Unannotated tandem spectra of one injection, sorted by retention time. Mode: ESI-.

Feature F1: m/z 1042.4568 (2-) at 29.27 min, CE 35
#Product m/z	Abundance
1992.2035	213
1989.2928	525
1979.6721	334
1974.4735	183
1955.2253	165
1953.2570	467
1950.4413	240
1948.9255	999
1894.0778	187
1846.6954	298
1834.7367	196
1419.4569	180
1024.4622	221
997.6301	399
945.8024	459
900.6611	383
667.1027	197
639.6565	246

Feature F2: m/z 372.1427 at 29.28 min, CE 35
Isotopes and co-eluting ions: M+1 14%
#Product m/z	Abundance
312.1378	999

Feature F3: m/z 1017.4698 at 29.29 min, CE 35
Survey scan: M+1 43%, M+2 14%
#Product m/z	Abundance
999.4297	169
973.3392	90
919.5126	965
901.6725	59
900.7994	26
889.6107	60
875.5387	761
871.4026	59
857.4912	89
831.4794	64
731.4775	999
713.5323	114
687.5367	135
669.4769	70

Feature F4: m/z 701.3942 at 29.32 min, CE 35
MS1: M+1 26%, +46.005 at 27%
#Product m/z	Abundance
683.3647	50
657.4431	999
639.4077	192
609.4373	34
542.4178	92
512.5004	71

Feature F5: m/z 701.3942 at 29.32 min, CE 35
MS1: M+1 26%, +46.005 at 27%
#Product m/z	Abundance
684.5195	30
683.4156	53
658.4124	358
657.4866	999
640.5407	87
639.4302	232
543.4579	27
542.4032	79
513.4516	22
512.4431	48

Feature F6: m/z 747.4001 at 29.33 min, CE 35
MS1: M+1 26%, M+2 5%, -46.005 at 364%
#Product m/z	Abundance
729.2877	999
727.3204	391
717.4727	690
715.8589	270
703.2883	435
702.1801	326
681.4508	157
673.8726	470
659.3835	601
657.2761	270
656.3846	325
649.5779	142
647.8586	782
618.3784	183
576.2199	157

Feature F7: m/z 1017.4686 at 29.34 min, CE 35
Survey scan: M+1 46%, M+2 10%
#Product m/z	Abundance
999.4211	86
973.4276	61
955.5149	20
919.5103	999
901.4812	111
889.4707	51
875.4799	762
871.4507	39
857.4805	41
831.5425	69
749.4856	33
731.4785	992
713.4308	94
687.4531	121
669.4969	50

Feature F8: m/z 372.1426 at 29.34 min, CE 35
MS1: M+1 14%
#Product m/z	Abundance
312.1619	999

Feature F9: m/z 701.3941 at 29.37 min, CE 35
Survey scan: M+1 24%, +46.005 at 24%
#Product m/z	Abundance
683.4471	42
657.4648	999
639.3963	228
542.4927	81
512.4390	56

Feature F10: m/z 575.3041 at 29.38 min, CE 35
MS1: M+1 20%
#Product m/z	Abundance
557.4167	25
545.4221	83
531.3394	999
513.3467	52
501.3099	56
487.4442	150

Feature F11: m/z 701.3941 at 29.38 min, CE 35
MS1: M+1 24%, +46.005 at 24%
#Product m/z	Abundance
684.5226	49
683.4238	56
658.4260	393
657.4631	999
640.5010	89
639.4138	206
609.3793	32
543.5115	28
542.4037	70
512.4986	61

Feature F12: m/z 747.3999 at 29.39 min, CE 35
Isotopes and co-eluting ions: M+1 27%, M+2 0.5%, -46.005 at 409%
#Product m/z	Abundance
729.2888	402
710.5433	235
708.7353	221
704.7181	428
703.5555	599
701.2556	224
685.0830	106
683.1586	999
682.4757	249
674.3911	157
662.3898	320
445.2646	326

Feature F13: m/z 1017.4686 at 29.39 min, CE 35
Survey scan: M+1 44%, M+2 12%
#Product m/z	Abundance
999.4852	75
982.5267	34
973.4814	183
919.5515	999
901.9532	43
889.5134	48
875.5216	548
871.2814	23
858.4944	38
857.4293	101
831.4393	64
731.4102	742
713.3688	106
687.4694	77
669.5299	90

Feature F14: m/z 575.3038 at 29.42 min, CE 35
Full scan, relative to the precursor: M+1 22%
#Product m/z	Abundance
557.3474	28
545.4284	79
531.3327	999
513.3337	55
501.3477	56
487.3694	157

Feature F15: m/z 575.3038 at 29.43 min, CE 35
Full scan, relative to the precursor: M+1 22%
#Product m/z	Abundance
557.3464	33
545.3861	71
532.3268	243
531.3653	999
513.3694	39
501.3675	47
488.3563	40
487.4059	129

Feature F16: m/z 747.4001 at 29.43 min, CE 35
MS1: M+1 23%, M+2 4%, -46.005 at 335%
#Product m/z	Abundance
730.3295	405
729.4279	291
727.2416	536
724.8152	887
703.6861	164
702.4380	814
700.7736	215
687.2908	999
681.1459	378
672.9437	211
650.2797	629
639.6343	221
614.4118	331
566.9399	999
516.1654	118
466.2236	199

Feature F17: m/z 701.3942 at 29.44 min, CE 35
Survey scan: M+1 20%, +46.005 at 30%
#Product m/z	Abundance
693.1146	21
684.5035	54
683.4984	44
671.3902	20
658.4744	397
657.4867	999
640.4896	89
639.4000	240
609.4784	24
543.4861	35
542.4799	82
512.3936	49

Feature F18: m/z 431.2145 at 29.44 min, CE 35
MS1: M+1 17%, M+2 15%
#Product m/z	Abundance
414.2222	105
402.2821	999
388.2790	29
387.3639	74
384.3238	26
302.3013	57
283.2305	24
270.9966	39
258.2660	51
217.1557	52
187.0434	27
167.0699	23

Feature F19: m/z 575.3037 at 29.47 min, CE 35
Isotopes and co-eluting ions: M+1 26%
#Product m/z	Abundance
557.4094	31
545.3609	86
531.3199	999
513.4413	58
501.3310	61
487.3658	173

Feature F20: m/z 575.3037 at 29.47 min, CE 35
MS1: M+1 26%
#Product m/z	Abundance
557.3321	41
545.3064	74
532.3422	275
531.3581	999
514.4109	20
513.3454	37
501.3248	47
488.3576	46
487.3721	145

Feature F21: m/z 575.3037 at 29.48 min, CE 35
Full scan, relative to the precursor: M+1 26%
#Product m/z	Abundance
558.4092	45
547.2956	39
546.3845	83
533.3157	450
532.3113	999
531.5132	183
515.3460	28
514.3851	41
503.4301	24
502.3930	44
489.4576	55
488.3659	136
487.3090	33

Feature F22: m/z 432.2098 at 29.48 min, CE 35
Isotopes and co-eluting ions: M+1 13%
#Product m/z	Abundance
414.1839	88
402.2688	999
388.2790	20
387.2406	59
384.3588	30
302.2509	25
283.1545	21
271.1469	32
258.2511	40
217.0871	76

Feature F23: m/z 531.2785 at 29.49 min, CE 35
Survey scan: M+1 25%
#Product m/z	Abundance
513.4167	94
501.3326	195
487.3112	999
469.3381	71
457.2986	114

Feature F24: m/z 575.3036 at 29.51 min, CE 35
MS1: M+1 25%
#Product m/z	Abundance
557.3464	29
545.3354	69
532.3371	221
531.3788	999
513.3453	35
501.3199	34
488.4471	44
487.3561	117

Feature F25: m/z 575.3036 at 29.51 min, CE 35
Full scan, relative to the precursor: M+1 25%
#Product m/z	Abundance
558.3305	38
547.4340	23
546.3721	75
533.3307	261
532.3765	999
531.5820	153
514.3865	47
502.4562	45
489.4828	44
488.4091	132
487.3901	28

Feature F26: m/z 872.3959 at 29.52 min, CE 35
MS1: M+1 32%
#Product m/z	Abundance
855.5353	80
854.4162	785
838.4106	512
830.4988	103
820.5252	124
796.4539	29
743.4614	999
726.4923	27
725.4902	119
709.4750	323
691.4291	215
665.5591	105
647.4413	24
622.4109	71
615.4730	75
580.4225	174
579.5329	26
483.4150	79

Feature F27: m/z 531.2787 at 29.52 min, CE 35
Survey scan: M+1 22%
#Product m/z	Abundance
513.3668	90
501.3227	184
487.3600	999
469.3221	89
457.3489	89

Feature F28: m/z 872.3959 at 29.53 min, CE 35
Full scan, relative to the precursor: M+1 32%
#Product m/z	Abundance
855.4404	423
854.4805	775
839.5200	181
838.4703	440
830.3891	105
820.4858	100
744.4002	363
743.4186	999
726.4949	79
725.3846	127
710.5602	117
709.4565	258
692.4586	89
691.4355	185
665.4055	71
615.4931	75
580.4238	116
483.3742	80

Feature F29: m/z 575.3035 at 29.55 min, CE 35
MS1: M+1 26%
#Product m/z	Abundance
558.4197	38
546.3937	80
533.3428	228
532.3665	999
531.6401	155
514.3714	45
502.4060	44
489.3557	26
488.3659	155
487.3533	31

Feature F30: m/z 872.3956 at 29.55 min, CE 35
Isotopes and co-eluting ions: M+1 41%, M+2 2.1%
#Product m/z	Abundance
855.4073	68
854.4659	831
838.4019	536
830.3675	119
820.4897	169
743.4031	999
726.4554	37
725.4655	141
709.5428	297
691.3951	237
665.5704	112
647.4998	26
640.4641	52
622.4264	80
615.4828	76
580.4041	141
579.4217	31
483.3801	122

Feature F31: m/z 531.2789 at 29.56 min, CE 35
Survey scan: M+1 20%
#Product m/z	Abundance
513.3835	100
501.2979	186
487.3370	999
469.3372	83
457.4058	85

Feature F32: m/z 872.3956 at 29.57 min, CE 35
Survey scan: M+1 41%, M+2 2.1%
#Product m/z	Abundance
855.4532	399
854.4423	746
839.5067	192
838.3853	433
830.4594	112
820.5345	113
744.3954	354
743.4207	999
726.4030	74
725.4123	113
710.4586	100
709.5027	244
692.5363	71
691.4613	192
665.4862	78
622.3055	68
580.4655	130
483.3440	83

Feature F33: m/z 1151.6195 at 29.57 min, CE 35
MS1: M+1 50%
#Product m/z	Abundance
1107.6061	543
1106.5059	999
1089.5873	32
1049.5496	57
906.5583	32
841.7239	66
699.4982	34
498.4094	32

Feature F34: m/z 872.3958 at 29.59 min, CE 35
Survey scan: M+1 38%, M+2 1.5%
#Product m/z	Abundance
855.4811	73
854.3965	761
838.4736	414
830.4689	117
820.4366	122
812.3958	22
743.3845	999
726.4885	29
725.4263	138
709.4402	305
691.4030	184
665.5174	96
640.5246	40
622.4913	75
615.4717	68
580.4494	140
579.4465	23
483.3454	75

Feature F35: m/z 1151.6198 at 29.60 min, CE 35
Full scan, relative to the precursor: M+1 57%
#Product m/z	Abundance
1133.1108	37
1107.6849	505
1106.5652	999
1071.4385	21
1005.6174	34

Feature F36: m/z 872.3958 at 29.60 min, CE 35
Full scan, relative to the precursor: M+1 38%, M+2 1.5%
#Product m/z	Abundance
855.4368	387
854.4461	765
839.4890	178
838.5046	441
830.4794	119
820.4709	107
744.4594	310
743.4604	999
726.4499	84
725.4487	131
710.5250	105
709.4409	306
691.4662	196
665.4975	84
622.4095	72
615.4301	68
580.4445	123
483.3915	79

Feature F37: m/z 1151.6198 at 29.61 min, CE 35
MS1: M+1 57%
#Product m/z	Abundance
1134.7490	72
1122.6652	175
1108.6608	291
1107.4641	999
1102.6471	372
1051.4022	91
1006.9568	49
965.1671	76
843.5312	40
842.8267	120
836.6870	52

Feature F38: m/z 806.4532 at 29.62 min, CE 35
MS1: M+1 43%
#Product m/z	Abundance
575.3646	999
531.2654	53
448.4095	45
266.3348	21

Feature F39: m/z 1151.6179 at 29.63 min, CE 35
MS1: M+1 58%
#Product m/z	Abundance
1107.5308	942
1106.4836	999
1050.5374	67
1049.8522	182
1005.7629	119
841.4825	76
788.3488	40

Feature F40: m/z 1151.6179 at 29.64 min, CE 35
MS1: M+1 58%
#Product m/z	Abundance
1122.3223	130
1121.5574	88
1120.3909	31
1115.6831	67
1108.7095	253
1107.6405	999
990.2913	40
930.2162	48
776.5342	99

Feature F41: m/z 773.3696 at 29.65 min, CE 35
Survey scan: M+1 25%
#Product m/z	Abundance
755.3967	96
743.4095	27
729.4074	999
711.4222	110
699.4902	40
685.4858	98
672.5126	35
667.4517	22
557.3574	28
354.3152	41

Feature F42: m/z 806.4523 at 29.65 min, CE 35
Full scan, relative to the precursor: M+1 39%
#Product m/z	Abundance
791.1924	38
790.4625	50
788.2651	32
743.3626	21
740.6019	89
626.3801	21
575.3412	999
252.1234	21
230.0434	42

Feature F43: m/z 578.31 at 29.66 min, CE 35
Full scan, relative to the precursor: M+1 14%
#Product m/z	Abundance
559.3438	41
547.3594	78
534.3640	160
533.3715	999
532.6132	221
531.3956	40
515.4138	40
503.4078	42
489.3962	124
488.4683	36

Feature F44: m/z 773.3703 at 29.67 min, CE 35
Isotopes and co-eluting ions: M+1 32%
#Product m/z	Abundance
755.4360	88
743.4684	27
729.4091	999
711.3943	92
699.4800	34
685.3824	97
672.4683	38
557.3697	28
354.2668	31

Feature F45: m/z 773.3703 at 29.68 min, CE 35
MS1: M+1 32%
#Product m/z	Abundance
756.3959	33
755.4032	83
743.4156	31
730.4282	375
729.4510	999
712.4667	38
711.4617	91
699.5101	29
686.5604	34
685.4402	83
672.4763	36
557.4158	24
384.3466	22
354.3062	34

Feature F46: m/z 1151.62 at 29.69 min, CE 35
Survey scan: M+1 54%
#Product m/z	Abundance
1134.6290	48
1108.5291	131
1107.6597	999
1106.5071	103
925.7150	72
840.3561	77

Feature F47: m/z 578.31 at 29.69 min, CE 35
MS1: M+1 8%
#Product m/z	Abundance
559.3538	36
547.3720	85
534.3591	156
533.3677	999
532.5872	200
531.4727	42
515.4311	44
503.3474	36
490.4220	21
489.3748	107

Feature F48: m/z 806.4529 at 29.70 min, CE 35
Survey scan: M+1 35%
#Product m/z	Abundance
790.5494	67
784.9822	52
770.6135	50
762.5737	32
761.6674	60
760.4749	26
741.4960	44
726.6020	201
716.4613	30
708.2553	23
599.5841	34
575.4105	999
544.1168	47

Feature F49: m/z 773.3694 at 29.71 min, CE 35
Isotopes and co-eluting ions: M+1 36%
#Product m/z	Abundance
755.3762	81
743.3281	27
729.3633	999
711.4098	95
699.4880	35
685.4194	108
672.4481	30
557.4639	22
384.3233	20
354.2442	26

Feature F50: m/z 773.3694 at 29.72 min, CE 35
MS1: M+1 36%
#Product m/z	Abundance
756.5490	33
755.4078	85
743.3542	23
730.4035	360
729.4673	999
712.5538	38
711.4201	79
699.4709	27
686.4708	31
685.4443	83
672.4350	38
557.3629	23
354.2716	35

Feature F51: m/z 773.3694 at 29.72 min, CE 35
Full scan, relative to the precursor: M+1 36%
#Product m/z	Abundance
757.4983	30
756.4042	89
744.3787	31
731.4037	287
730.3882	999
713.4864	33
712.4902	88
700.4339	23
687.4411	27
686.4722	73
673.4726	37
558.3972	23

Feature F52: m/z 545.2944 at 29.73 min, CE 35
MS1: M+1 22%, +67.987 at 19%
#Product m/z	Abundance
501.3309	999
483.4481	22
457.3116	239
444.4088	68

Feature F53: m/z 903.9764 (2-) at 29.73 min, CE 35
#Product m/z	Abundance
1024.5721	33
1023.5379	231
895.0074	102
886.5210	164
885.8712	37
882.1796	175
878.3570	34
873.1492	999
860.5080	38
851.1493	116
844.4966	32
842.4591	30
782.6475	25
781.5171	110
767.4436	40
766.3530	302
737.7649	23
722.4029	103

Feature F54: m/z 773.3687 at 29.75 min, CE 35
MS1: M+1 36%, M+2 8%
#Product m/z	Abundance
756.5106	32
755.4135	92
743.5168	24
730.4058	361
729.4716	999
712.4738	43
711.4250	94
699.4528	31
686.5106	39
685.4466	91
672.4147	45
557.3347	23
354.2267	33

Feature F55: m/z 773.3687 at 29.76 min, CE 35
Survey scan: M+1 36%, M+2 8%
#Product m/z	Abundance
757.3930	80
756.5060	64
745.4664	30
731.4368	999
730.4797	603
729.7050	100
713.5571	80
712.3981	55
701.4387	37
687.4346	96
686.3704	58
674.3907	25
673.4462	26
669.5399	25
558.2938	28
355.2859	29
354.2737	26

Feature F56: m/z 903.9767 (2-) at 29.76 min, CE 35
#Product m/z	Abundance
1024.6682	32
1023.5126	199
894.9724	110
886.5386	308
882.6284	45
882.0017	189
878.4168	28
873.1471	999
860.4562	43
851.0004	77
844.4286	37
842.4465	28
781.5921	153
767.4962	57
766.4402	382
723.4620	25
722.4210	94
678.4741	28

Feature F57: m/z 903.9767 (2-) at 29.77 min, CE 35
#Product m/z	Abundance
1024.5814	60
1023.5652	171
895.1957	207
886.4790	303
882.3104	200
874.0405	59
873.2430	999
860.4785	47
851.7197	74
851.0205	41
844.7111	32
842.4133	48
782.5672	27
781.5789	113
767.4730	81
766.4121	297
737.6470	27
722.4525	80

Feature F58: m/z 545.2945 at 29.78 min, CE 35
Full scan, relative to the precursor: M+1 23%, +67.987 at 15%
#Product m/z	Abundance
536.1807	25
501.3430	999
457.3504	260
444.2730	61

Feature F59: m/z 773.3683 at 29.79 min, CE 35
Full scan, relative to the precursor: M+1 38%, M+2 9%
#Product m/z	Abundance
757.5209	35
756.3995	87
744.4549	26
731.4203	362
730.3685	999
713.4305	35
712.5342	82
700.3894	31
687.4345	32
686.4653	74
673.5049	35
558.4297	21
355.3799	23
354.2986	21

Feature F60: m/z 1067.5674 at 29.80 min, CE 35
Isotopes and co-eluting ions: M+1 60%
#Product m/z	Abundance
1049.6199	27
1023.5667	999
1005.5382	65
877.4987	53
709.4957	27
645.3613	37
491.3550	32

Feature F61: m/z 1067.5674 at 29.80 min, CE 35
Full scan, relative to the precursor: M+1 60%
#Product m/z	Abundance
1050.5028	30
1049.5430	29
1024.5637	985
1023.6216	999
1006.6034	74
1005.5179	76
878.5331	35
877.4711	56
709.5483	39
689.4326	30
645.3957	36
491.4130	52

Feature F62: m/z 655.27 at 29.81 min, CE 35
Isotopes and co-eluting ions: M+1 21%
#Product m/z	Abundance
637.4254	71
636.3470	84
633.5652	20
632.9196	42
624.3014	29
611.2587	28
573.4835	364
557.3377	999
551.5088	153
539.3499	56
527.2672	26
513.3173	783
495.3434	29
483.2650	42
470.4089	45
469.3842	177

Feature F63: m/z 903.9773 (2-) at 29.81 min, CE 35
#Product m/z	Abundance
1024.5557	64
1023.5338	174
895.0925	236
886.4836	335
882.2861	205
878.4797	34
873.3656	999
860.4162	58
851.2551	75
844.7431	31
842.4426	52
782.5209	29
781.5683	94
767.4809	83
766.4344	241
737.6870	35
722.3505	63
587.4704	32

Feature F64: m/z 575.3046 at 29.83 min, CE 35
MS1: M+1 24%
#Product m/z	Abundance
557.3040	27
545.3583	71
531.3504	999
513.3814	46
501.3346	61
487.3373	162

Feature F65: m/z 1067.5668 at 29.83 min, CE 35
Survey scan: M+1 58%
#Product m/z	Abundance
1049.4774	25
1023.5299	999
1005.5176	60
877.5133	60
820.4351	22
709.5455	31
689.3632	20
645.3888	30
491.4245	27

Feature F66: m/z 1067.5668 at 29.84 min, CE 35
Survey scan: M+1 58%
#Product m/z	Abundance
1049.4631	27
1024.5708	643
1023.5682	999
1006.5453	56
1005.5850	76
878.5233	33
877.4774	56
820.5410	21
709.5383	36
645.4258	38
627.3395	21
491.3864	41

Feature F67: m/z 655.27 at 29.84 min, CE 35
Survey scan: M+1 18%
#Product m/z	Abundance
637.3372	68
636.3514	90
632.9935	43
611.4415	30
573.6260	185
557.3234	999
551.5722	81
539.3900	41
527.3837	36
513.3023	800
483.4437	29
470.3318	54
469.3236	177

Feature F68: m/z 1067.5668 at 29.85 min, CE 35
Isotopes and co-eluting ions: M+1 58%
#Product m/z	Abundance
1050.5767	27
1025.5824	397
1024.5471	999
1007.6755	27
1006.4940	78
878.4946	49
710.5133	30
646.3884	26
492.4707	21

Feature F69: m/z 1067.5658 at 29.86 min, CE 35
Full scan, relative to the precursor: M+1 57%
#Product m/z	Abundance
1049.5347	20
1023.5520	999
1005.4799	69
877.5747	49
709.4731	36
645.4114	28
491.3515	27

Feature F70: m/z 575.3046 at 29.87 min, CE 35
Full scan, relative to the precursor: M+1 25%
#Product m/z	Abundance
557.4221	30
545.3150	66
531.3257	999
513.3727	47
501.4382	57
487.3674	174

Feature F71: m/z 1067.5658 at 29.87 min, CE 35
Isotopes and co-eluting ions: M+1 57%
#Product m/z	Abundance
1050.6124	23
1049.5122	33
1024.5435	958
1023.6194	999
1006.5630	72
1005.5000	66
878.6389	49
877.4596	71
820.5405	24
710.5627	22
709.4697	44
689.4540	25
645.3503	42
491.3812	44

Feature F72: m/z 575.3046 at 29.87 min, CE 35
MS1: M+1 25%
#Product m/z	Abundance
557.3140	33
545.3249	77
532.2629	241
531.3275	999
513.3201	41
501.3663	41
488.4658	44
487.3404	126

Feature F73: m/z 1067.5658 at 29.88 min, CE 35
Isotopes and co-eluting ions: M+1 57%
#Product m/z	Abundance
1050.4596	23
1025.6602	313
1024.5493	999
1007.5708	22
1006.5137	78
878.4955	45
710.5403	23
646.4350	21
491.3772	21

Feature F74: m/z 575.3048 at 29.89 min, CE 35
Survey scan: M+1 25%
#Product m/z	Abundance
557.3562	40
545.3105	77
531.3045	999
513.4092	50
501.3754	63
487.3369	174

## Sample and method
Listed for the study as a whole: food metagenome, blank sample
MS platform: LTQ-FT (Thermo Fisher Scientific)
Run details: food: Yogurt; organism: food metagenome
Data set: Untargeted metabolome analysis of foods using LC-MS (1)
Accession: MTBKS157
